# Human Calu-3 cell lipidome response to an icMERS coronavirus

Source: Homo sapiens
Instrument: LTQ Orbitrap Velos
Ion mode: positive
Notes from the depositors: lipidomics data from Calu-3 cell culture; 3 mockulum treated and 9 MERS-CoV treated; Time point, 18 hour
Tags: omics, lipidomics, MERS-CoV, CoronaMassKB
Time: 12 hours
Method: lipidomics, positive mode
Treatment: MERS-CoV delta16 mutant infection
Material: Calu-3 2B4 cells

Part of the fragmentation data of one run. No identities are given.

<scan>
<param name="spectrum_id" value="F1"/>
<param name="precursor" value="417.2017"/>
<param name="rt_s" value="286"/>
<mzs>399.2726 329.2205 408.8604 357.2639 400.3405 359.2478 211.1476 241.1017 297.2677 332.2912</mzs>
<intensities>100 88 60 60 45 24 23 22 21 21</intensities>
</scan>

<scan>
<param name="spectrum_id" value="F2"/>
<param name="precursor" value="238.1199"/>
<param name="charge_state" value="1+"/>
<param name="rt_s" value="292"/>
<mzs>156.0451 180.0148 221.0824 220.1234 219.2120 196.0341 195.0753 179.1189 203.1573 177.9882</mzs>
<intensities>100 37 17 17 5 3 3 3 3 2</intensities>
</scan>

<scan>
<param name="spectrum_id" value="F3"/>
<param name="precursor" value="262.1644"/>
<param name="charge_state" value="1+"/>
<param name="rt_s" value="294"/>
<mzs>244.2423 227.2244 245.2077 185.1183 127.1244 230.1452 113.1197 204.1994 149.9428 99.0593</mzs>
<intensities>100 87 53 18 15 14 11 11 11 10</intensities>
</scan>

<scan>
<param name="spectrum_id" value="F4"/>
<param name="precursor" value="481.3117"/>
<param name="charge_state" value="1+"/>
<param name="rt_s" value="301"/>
<mzs>405.3051 423.2948 387.1797 156.9688 369.2748 463.2871 215.1706 122.9607 421.1969 371.3032</mzs>
<intensities>100 50 43 26 24 22 16 14 11 9</intensities>
</scan>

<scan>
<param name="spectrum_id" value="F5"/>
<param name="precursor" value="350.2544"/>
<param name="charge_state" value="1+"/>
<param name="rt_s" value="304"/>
<mzs>292.2443 332.2028 274.3409 333.2521 249.1284 264.1695 287.2579 318.3813 211.1773 222.2545</mzs>
<intensities>100 70 14 14 9 8 7 7 7 7</intensities>
</scan>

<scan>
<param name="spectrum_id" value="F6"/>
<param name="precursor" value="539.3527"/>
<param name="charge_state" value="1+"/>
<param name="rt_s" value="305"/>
<mzs>463.2737 214.9989 445.2427 481.2517 122.9577 181.0369 521.4180 427.2206 157.0377 522.3054</mzs>
<intensities>100 87 54 47 40 32 21 17 10 9</intensities>
</scan>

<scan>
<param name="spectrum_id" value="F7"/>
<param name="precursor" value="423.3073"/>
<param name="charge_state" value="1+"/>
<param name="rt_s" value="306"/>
<mzs>347.2513 365.3136 405.3110 329.2490 215.1086 213.1601 363.2817 378.2867 406.3724 335.2202</mzs>
<intensities>100 51 23 20 16 14 9 9 7 6</intensities>
</scan>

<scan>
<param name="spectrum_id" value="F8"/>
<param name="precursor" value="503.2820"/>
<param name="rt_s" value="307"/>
<mzs>503.2789 253.1413 311.1829 195.0993 429.2463 369.2255 443.2976 371.2091 239.1253 181.0838</mzs>
<intensities>100 42 38 29 27 19 18 13 12 12</intensities>
</scan>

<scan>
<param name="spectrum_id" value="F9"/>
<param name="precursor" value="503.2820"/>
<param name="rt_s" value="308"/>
<mzs>429.3239 311.1555 253.0791 443.3028 195.0134 369.2181 371.1856 239.0655 485.3759 180.9949</mzs>
<intensities>100 94 74 67 65 56 51 19 18 16</intensities>
</scan>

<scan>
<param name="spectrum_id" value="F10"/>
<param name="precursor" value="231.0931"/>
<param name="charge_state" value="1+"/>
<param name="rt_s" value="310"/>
<mzs>174.9992 214.1886 213.1195 203.1671 185.1172 189.1477 109.0413 149.1603 157.1097 113.0870</mzs>
<intensities>100 87 79 64 30 27 16 15 15 13</intensities>
</scan>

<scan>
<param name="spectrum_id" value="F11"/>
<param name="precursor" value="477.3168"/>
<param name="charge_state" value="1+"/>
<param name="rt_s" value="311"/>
<mzs>460.2518 459.4326 383.3151 419.2656 401.2895 395.3086 466.2530 325.1607 269.1784 123.0541</mzs>
<intensities>100 79 71 70 52 33 33 29 26 25</intensities>
</scan>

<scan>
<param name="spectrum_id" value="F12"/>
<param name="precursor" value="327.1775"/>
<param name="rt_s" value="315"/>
<mzs>253.1480 195.0716 251.0744 309.3383 267.1507 122.9817 239.1413 235.1181 217.1440 291.2504</mzs>
<intensities>100 88 80 71 45 28 24 22 18 17</intensities>
</scan>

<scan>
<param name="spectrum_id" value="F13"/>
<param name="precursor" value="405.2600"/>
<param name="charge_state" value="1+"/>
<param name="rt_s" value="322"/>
<mzs>360.2458 387.2974 304.1738 345.2557 359.3415 388.3014 347.2401 361.2524 292.1839 362.2616</mzs>
<intensities>100 76 72 43 35 23 20 17 16 13</intensities>
</scan>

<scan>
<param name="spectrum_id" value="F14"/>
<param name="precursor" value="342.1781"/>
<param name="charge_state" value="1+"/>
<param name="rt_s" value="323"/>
<mzs>324.3644 325.3008 307.1912 296.2192 279.1730 310.3330 242.2805 306.3448 90.9928 254.2129</mzs>
<intensities>100 86 40 26 25 20 18 18 17 16</intensities>
</scan>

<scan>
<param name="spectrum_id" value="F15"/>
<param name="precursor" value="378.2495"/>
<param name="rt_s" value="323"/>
<mzs>360.2282 292.2020 332.2340 277.1551 128.9540 286.1568</mzs>
<intensities>100 36 7 6 3 3</intensities>
</scan>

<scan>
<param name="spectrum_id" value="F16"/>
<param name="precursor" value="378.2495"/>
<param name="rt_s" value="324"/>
<mzs>292.1643 360.2476 361.1818 99.0203 343.2076 293.1539 332.1523 123.0789 333.2683 319.0068</mzs>
<intensities>100 88 14 5 4 4 4 3 3 2</intensities>
</scan>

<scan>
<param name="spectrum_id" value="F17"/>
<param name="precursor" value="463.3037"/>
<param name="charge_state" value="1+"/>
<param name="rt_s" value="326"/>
<mzs>445.3947 446.2022 405.2841 444.7627 386.9924 369.4285 403.1829 139.0295 172.1938 157.1312</mzs>
<intensities>100 99 97 38 36 31 28 26 23 22</intensities>
</scan>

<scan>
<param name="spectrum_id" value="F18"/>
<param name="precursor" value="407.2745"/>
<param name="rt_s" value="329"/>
<mzs>305.1953 389.2336 304.2105 390.3637 349.3627 334.3014 292.1784 347.2538 251.2436 123.1228</mzs>
<intensities>100 73 43 30 15 14 10 8 8 7</intensities>
</scan>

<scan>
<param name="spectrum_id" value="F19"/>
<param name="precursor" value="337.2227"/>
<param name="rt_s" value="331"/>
<mzs>292.1580 320.2607 319.1413 279.1070 277.1340 301.3508 263.1448 259.0572 309.2240 291.2438</mzs>
<intensities>100 40 27 8 8 4 4 3 3 3</intensities>
</scan>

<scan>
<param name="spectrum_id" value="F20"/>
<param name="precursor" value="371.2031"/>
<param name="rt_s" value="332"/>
<mzs>255.1204 195.0362 181.0837 195.0993 183.0626 239.1254 297.1678 123.0418 179.1046 165.0888</mzs>
<intensities>100 51 46 38 33 30 27 26 23 19</intensities>
</scan>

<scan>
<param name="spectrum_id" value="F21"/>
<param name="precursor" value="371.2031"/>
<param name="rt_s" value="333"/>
<mzs>255.2088 297.2012 259.1645 195.0562 353.3292 311.2103 239.2312 354.2577 313.3100 181.0396</mzs>
<intensities>100 64 46 42 42 35 35 30 29 27</intensities>
</scan>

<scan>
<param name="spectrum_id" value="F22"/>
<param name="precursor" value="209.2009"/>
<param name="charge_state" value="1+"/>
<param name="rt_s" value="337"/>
<mzs>191.1603 149.0312 123.0686 163.0681 151.1136 135.0489 173.1320 168.0565 167.1349 113.0524</mzs>
<intensities>100 36 34 10 9 9 7 5 4 4</intensities>
</scan>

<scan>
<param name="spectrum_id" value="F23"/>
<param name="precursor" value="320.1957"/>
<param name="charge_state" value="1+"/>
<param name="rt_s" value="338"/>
<mzs>302.1920 237.1508 303.2056 301.3712 246.1088 264.0068 263.0314 195.0558 236.2047 285.2798</mzs>
<intensities>100 53 52 37 30 25 20 18 12 9</intensities>
</scan>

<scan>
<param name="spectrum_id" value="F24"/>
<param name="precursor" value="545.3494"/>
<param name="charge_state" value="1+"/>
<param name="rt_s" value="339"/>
<mzs>527.5461 353.2900 487.3451 485.2976 471.3816 208.9571 295.1451 427.3788 339.2007 469.2796</mzs>
<intensities>100 56 56 50 48 41 32 31 30 28</intensities>
</scan>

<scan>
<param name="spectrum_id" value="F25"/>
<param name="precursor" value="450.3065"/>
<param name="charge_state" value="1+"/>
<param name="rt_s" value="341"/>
<mzs>292.2018 392.2756 307.2121 393.1205 308.2136 374.2677 128.9528 155.0707 279.1620 249.7801</mzs>
<intensities>100 15 13 12 11 10 9 8 8 8</intensities>
</scan>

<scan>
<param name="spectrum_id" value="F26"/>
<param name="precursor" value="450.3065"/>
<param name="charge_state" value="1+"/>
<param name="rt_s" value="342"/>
<mzs>392.3929 433.4503 441.9701 432.3615 292.2978 394.2292 390.3089 374.3902 415.4064 365.3424</mzs>
<intensities>100 20 19 15 9 8 8 6 5 4</intensities>
</scan>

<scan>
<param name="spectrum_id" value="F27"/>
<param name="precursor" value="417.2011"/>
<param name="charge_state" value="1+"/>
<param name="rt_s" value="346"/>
<mzs>399.2963 381.3976 359.1926 357.2333 332.2218 372.3351 400.3575 297.1460 398.4466 375.3540</mzs>
<intensities>100 47 39 36 35 35 27 19 17 13</intensities>
</scan>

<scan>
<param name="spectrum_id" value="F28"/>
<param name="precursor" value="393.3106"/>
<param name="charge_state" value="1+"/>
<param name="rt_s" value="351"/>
<mzs>320.2487 376.3256 293.2396 292.2451 375.3434 123.0508 348.4292 254.1944 333.2040 294.2860</mzs>
<intensities>100 98 91 39 28 23 11 7 7 6</intensities>
</scan>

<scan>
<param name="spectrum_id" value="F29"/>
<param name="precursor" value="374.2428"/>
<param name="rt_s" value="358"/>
<mzs>319.1947 356.3643 291.2830 357.2908 289.1979 300.1970 290.2559 311.3032 318.2442 355.4003</mzs>
<intensities>100 42 39 35 14 10 10 10 7 7</intensities>
</scan>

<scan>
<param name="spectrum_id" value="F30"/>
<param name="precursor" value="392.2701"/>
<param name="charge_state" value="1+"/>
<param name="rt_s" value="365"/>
<mzs>292.2019 307.2128 308.2160 392.2747 289.2023 374.2640 373.2599 290.2055 100.1116</mzs>
<intensities>100 78 45 32 29 22 20 16 2</intensities>
</scan>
